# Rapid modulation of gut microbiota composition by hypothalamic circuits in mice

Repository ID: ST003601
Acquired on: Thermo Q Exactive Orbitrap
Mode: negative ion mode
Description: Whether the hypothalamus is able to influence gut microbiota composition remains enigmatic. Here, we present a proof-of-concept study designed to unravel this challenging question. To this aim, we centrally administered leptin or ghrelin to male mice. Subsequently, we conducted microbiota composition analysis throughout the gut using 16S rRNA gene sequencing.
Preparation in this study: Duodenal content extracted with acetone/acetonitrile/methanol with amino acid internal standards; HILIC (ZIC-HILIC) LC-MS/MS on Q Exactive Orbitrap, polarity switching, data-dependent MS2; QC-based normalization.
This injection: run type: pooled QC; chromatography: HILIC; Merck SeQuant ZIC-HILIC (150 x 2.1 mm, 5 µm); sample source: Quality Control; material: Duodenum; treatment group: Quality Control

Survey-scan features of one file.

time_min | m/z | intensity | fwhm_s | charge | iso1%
9.56 | 361.091 | 2.1e5 | 16 | - | -
9.56 | 458.262 | 1.8e5 | 16 | - | -
9.56 | 494.238 | 1.6e5 | 13 | - | -
9.56 | 144.031 | 1.1e5 | 86 | - | -
9.56 | 267.111 | 1.1e5 | 16 | - | -
9.56 | 125.874 | 9.8e4 | 23 | - | -
9.56 | 96.971 | 9.7e4 | 22 | - | -
9.56 | 212.999 | 8.3e4 | 26 | - | -
9.56 | 84.010 | 8.2e4 | 67 | - | -
9.56 | 569.098 | 6.4e4 | 13 | - | -
9.56 | 202.953 | 5.9e4 | 38 | - | -
9.56 | 107.995 | 4.6e4 | 32 | - | -
9.61 | 316.151 | 8.8e5 | 13 | - | -
9.61 | 126.937 | 8.5e5 | 67 | - | -
9.61 | 82.955 | 8.3e5 | 26 | - | -
9.61 | 221.903 | 7.8e5 | 19 | - | -
9.61 | 229.998 | 6.5e5 | 67 | - | -
9.61 | 128.934 | 6.2e5 | 67 | - | -
9.61 | 71.014 | 5.8e5 | 16 | - | -
9.61 | 130.958 | 5.8e5 | 19 | - | -
9.61 | 338.149 | 4.5e5 | 16 | - | -
9.61 | 84.952 | 3.3e5 | 32 | - | -
9.61 | 387.225 | 2.8e5 | 9 | - | -
9.61 | 444.246 | 2.8e5 | 13 | - | -
9.61 | 320.129 | 2.7e5 | 13 | - | -
9.61 | 414.236 | 2.6e5 | 13 | - | -
9.61 | 459.245 | 2.6e5 | 16 | - | -
9.61 | 191.021 | 2.3e5 | 35 | - | -
9.61 | 135.972 | 2.2e5 | 29 | - | -
9.61 | 326.095 | 2.2e5 | 9 | - | -
9.61 | 210.984 | 2.1e5 | 73 | - | -
9.61 | 344.183 | 2.0e5 | 13 | - | -
9.61 | 450.212 | 1.7e5 | 16 | - | -
9.61 | 170.872 | 1.7e5 | 9 | - | -
9.61 | 480.223 | 1.5e5 | 19 | - | -
9.61 | 111.010 | 1.4e5 | 29 | - | -
9.61 | 113.990 | 1.2e5 | 70 | - | -
9.61 | 481.207 | 1.2e5 | 9 | - | -
9.61 | 361.155 | 8.9e4 | 19 | - | -
9.61 | 121.006 | 4.9e4 | 19 | - | -
9.61 | 125.037 | 4.8e4 | 16 | - | -
9.66 | 231.135 | 9.6e5 | 19 | - | -
9.66 | 385.210 | 6.3e5 | 16 | 1 | 16
9.66 | 133.011 | 3.4e5 | 48 | - | -
9.66 | 255.058 | 1.5e5 | 16 | - | -
9.66 | 133.009 | 1.4e5 | 16 | - | -
9.66 | 328.994 | 1.4e5 | 26 | - | -
9.66 | 429.236 | 1.2e5 | 13 | - | -
9.66 | 96.010 | 1.2e5 | 32 | - | -
9.66 | 137.026 | 5.3e4 | 67 | - | -
9.72 | 150.024 | 9.7e5 | 13 | - | -
9.72 | 132.869 | 9.2e5 | 64 | - | -
9.72 | 334.144 | 8.3e5 | 13 | - | -
9.72 | 357.215 | 4.8e5 | 13 | - | -
9.72 | 68.996 | 4.7e5 | 13 | - | -
9.72 | 294.123 | 3.6e5 | 16 | - | -
9.72 | 314.172 | 3.0e5 | 13 | - | -
9.72 | 488.273 | 2.9e5 | 16 | - | -
9.72 | 393.191 | 2.0e5 | 16 | - | -
9.72 | 83.026 | 2.0e5 | 64 | - | -
9.72 | 162.848 | 1.6e5 | 35 | - | -
9.72 | 221.843 | 1.3e5 | 32 | - | -
9.72 | 350.149 | 1.2e5 | 32 | - | -
9.72 | 296.120 | 1.2e5 | 19 | - | -
9.72 | 397.168 | 8.9e4 | 19 | - | -
9.72 | 159.067 | 7.5e4 | 64 | - | -
9.72 | 146.940 | 6.0e4 | 54 | - | -
9.77 | 253.096 | 9.4e5 | 13 | - | -
9.77 | 259.816 | 8.9e5 | 13 | - | -
9.77 | 187.862 | 7.4e5 | 19 | - | -
9.77 | 219.081 | 6.6e5 | 22 | - | -
9.77 | 287.080 | 4.9e5 | 19 | - | -
9.77 | 189.859 | 4.6e5 | 19 | - | -
9.77 | 545.293 | 4.1e5 | 13 | - | -
9.77 | 463.186 | 4.1e5 | 10 | - | -
9.77 | 131.036 | 3.5e5 | 39 | - | -
9.77 | 359.194 | 3.1e5 | 35 | - | -
9.77 | 470.262 | 2.9e5 | 19 | - | -
9.77 | 395.171 | 2.7e5 | 19 | - | -
9.77 | 256.822 | 2.4e5 | 10 | - | -
9.77 | 255.093 | 2.3e5 | 16 | - | -
9.77 | 136.864 | 2.2e5 | 70 | - | -
9.77 | 368.159 | 2.1e5 | 22 | - | -
9.77 | 258.819 | 1.9e5 | 35 | - | -
9.77 | 219.846 | 1.6e5 | 32 | - | -
9.77 | 456.246 | 1.6e5 | 16 | - | -
9.77 | 253.827 | 1.5e5 | 26 | - | -
9.77 | 270.146 | 1.1e5 | 16 | - | -
9.77 | 261.813 | 8.7e4 | 42 | - | -
9.77 | 144.993 | 5.2e4 | 38 | - | -
9.77 | 490.231 | 4.7e4 | 16 | - | -
9.83 | 278.114 | 8.4e5 | 13 | - | -
9.83 | 86.000 | 4.6e5 | 64 | - | -
9.83 | 585.289 | 4.2e5 | 10 | - | -
9.83 | 292.130 | 3.0e5 | 16 | - | -
9.83 | 341.183 | 2.6e5 | 16 | - | -
9.88 | 330.167 | 8.2e5 | 29 | 1 | 17
9.88 | 149.047 | 6.9e5 | 19 | - | -
9.88 | 332.183 | 4.6e5 | 16 | - | -
9.88 | 68.996 | 4.2e5 | 51 | - | -
9.88 | 370.157 | 3.4e5 | 10 | - | -
9.88 | 445.231 | 3.0e5 | 13 | - | -
9.88 | 324.133 | 3.0e5 | 35 | 1 | 16
9.88 | 85.030 | 2.6e5 | 13 | - | -
9.88 | 145.015 | 2.4e5 | 32 | - | -
9.88 | 263.017 | 2.3e5 | 13 | - | -
9.88 | 313.053 | 2.2e5 | 13 | - | -
9.88 | 512.269 | 1.9e5 | 39 | - | -
9.88 | 387.189 | 1.9e5 | 19 | - | -
9.88 | 165.042 | 1.8e5 | 19 | - | -
9.88 | 279.098 | 1.7e5 | 10 | - | -
9.88 | 125.026 | 1.6e5 | 10 | - | -
9.88 | 72.993 | 1.2e5 | 67 | - | -
9.88 | 499.289 | 1.1e5 | 32 | - | -
9.88 | 474.257 | 1.0e5 | 32 | - | -
9.88 | 237.025 | 9.7e4 | 32 | - | -
9.88 | 413.205 | 8.9e4 | 16 | - | -
9.88 | 325.042 | 7.2e4 | 51 | - | -
9.88 | 462.203 | 7.0e4 | 29 | - | -
9.88 | 441.158 | 6.2e4 | 22 | - | -
9.88 | 237.062 | 5.6e4 | 19 | - | -
9.88 | 100.005 | 5.5e4 | 32 | - | -
9.88 | 135.022 | 5.5e4 | 22 | - | -
9.88 | 150.036 | 4.4e4 | 25 | - | -
9.93 | 87.009 | 6.3e5 | 16 | - | -
9.93 | 329.183 | 6.0e5 | 16 | 1 | 20
9.93 | 302.172 | 5.4e5 | 38 | - | -
9.93 | 401.204 | 5.1e5 | 13 | - | -
9.93 | 99.010 | 2.9e5 | 35 | - | -
9.93 | 412.220 | 2.8e5 | 13 | - | -
9.93 | 391.166 | 2.2e5 | 9 | - | -
9.93 | 417.236 | 1.9e5 | 16 | - | -
9.93 | 358.118 | 1.6e5 | 16 | - | -
9.93 | 394.162 | 1.5e5 | 19 | - | -
9.93 | 486.257 | 1.0e5 | 38 | - | -
9.93 | 342.167 | 8.3e4 | 25 | - | -
9.93 | 139.005 | 6.3e4 | 57 | - | -
9.93 | 360.197 | 5.8e4 | 35 | - | -
9.93 | 117.057 | 5.2e4 | 63 | - | -
9.93 | 171.079 | 4.7e4 | 44 | - | -
9.99 | 207.052 | 7.1e5 | 108 | - | -
9.99 | 386.204 | 6.5e5 | 13 | - | -
9.99 | 140.987 | 6.1e5 | 64 | - | -
9.99 | 365.160 | 3.4e5 | 13 | - | -
9.99 | 430.231 | 1.5e5 | 16 | - | -
9.99 | 367.157 | 1.2e5 | 13 | - | -
9.99 | 517.241 | 1.1e5 | 13 | - | -
10.04 | 163.082 | 9.7e5 | 9 | - | -
10.04 | 190.929 | 1.7e5 | 54 | - | -
10.04 | 317.011 | 1.6e5 | 16 | - | -
10.04 | 179.068 | 1.6e5 | 16 | - | -
10.04 | 476.217 | 3.7e4 | 19 | - | -
10.09 | 201.803 | 7.9e5 | 25 | - | -
10.09 | 245.984 | 7.6e5 | 32 | - | -
10.09 | 193.816 | 3.6e5 | 13 | - | -
10.09 | 409.186 | 3.0e5 | 16 | - | -
10.09 | 90.981 | 2.9e5 | 25 | - | -
10.09 | 205.840 | 1.1e5 | 22 | - | -
10.09 | 207.837 | 8.2e4 | 19 | - | -
10.09 | 203.800 | 7.5e4 | 16 | - | -
10.09 | 134.001 | 6.5e4 | 54 | - | -
10.09 | 73.971 | 5.5e4 | 51 | - | -
10.14 | 351.144 | 8.4e5 | 13 | 1 | 25
10.14 | 249.091 | 2.9e5 | 22 | - | -
10.14 | 378.163 | 2.4e5 | 9 | - | -
10.14 | 102.958 | 1.3e5 | 28 | - | -
10.14 | 360.178 | 1.2e5 | 25 | - | -
10.14 | 237.037 | 1.2e5 | 22 | - | -
10.14 | 114.021 | 7.7e4 | 35 | - | -
10.14 | 245.947 | 7.5e4 | 57 | - | -
10.14 | 132.956 | 6.2e4 | 32 | - | -
10.19 | 487.252 | 6.2e5 | 9 | - | -
10.19 | 254.015 | 6.0e5 | 25 | - | -
10.19 | 80.973 | 3.1e5 | 22 | - | -
10.19 | 354.144 | 2.6e5 | 13 | - | -
10.19 | 273.020 | 1.8e5 | 57 | - | -
10.19 | 400.220 | 1.8e5 | 16 | - | -
10.19 | 208.935 | 1.7e5 | 16 | - | -
10.19 | 472.241 | 1.5e5 | 13 | - | -
10.19 | 390.870 | 1.2e5 | 41 | - | -
10.19 | 120.071 | 1.1e5 | 19 | - | -
10.19 | 435.189 | 9.9e4 | 22 | - | -
10.19 | 431.215 | 9.7e4 | 22 | - | -
10.19 | 381.155 | 9.2e4 | 16 | - | -
10.19 | 442.231 | 8.5e4 | 35 | - | -
10.19 | 350.109 | 6.8e4 | 32 | - | -
10.19 | 185.948 | 6.1e4 | 25 | - | -
10.19 | 127.005 | 5.9e4 | 80 | - | -
10.19 | 221.031 | 4.7e4 | 38 | - | -
10.19 | 153.032 | 4.1e4 | 35 | - | -
10.25 | 232.931 | 9.5e5 | 51 | 1 | 19
10.25 | 360.072 | 8.5e5 | 10 | - | -
10.25 | 195.052 | 7.1e5 | 41 | 1 | 10
10.25 | 244.130 | 6.4e5 | 13 | - | -
10.25 | 229.937 | 5.8e5 | 44 | - | -
10.25 | 187.862 | 4.4e5 | 22 | - | -
10.25 | 221.903 | 3.9e5 | 25 | - | -
10.25 | 345.178 | 3.7e5 | 13 | - | -
10.25 | 91.027 | 3.5e5 | 35 | - | -
10.25 | 267.953 | 2.5e5 | 35 | - | -
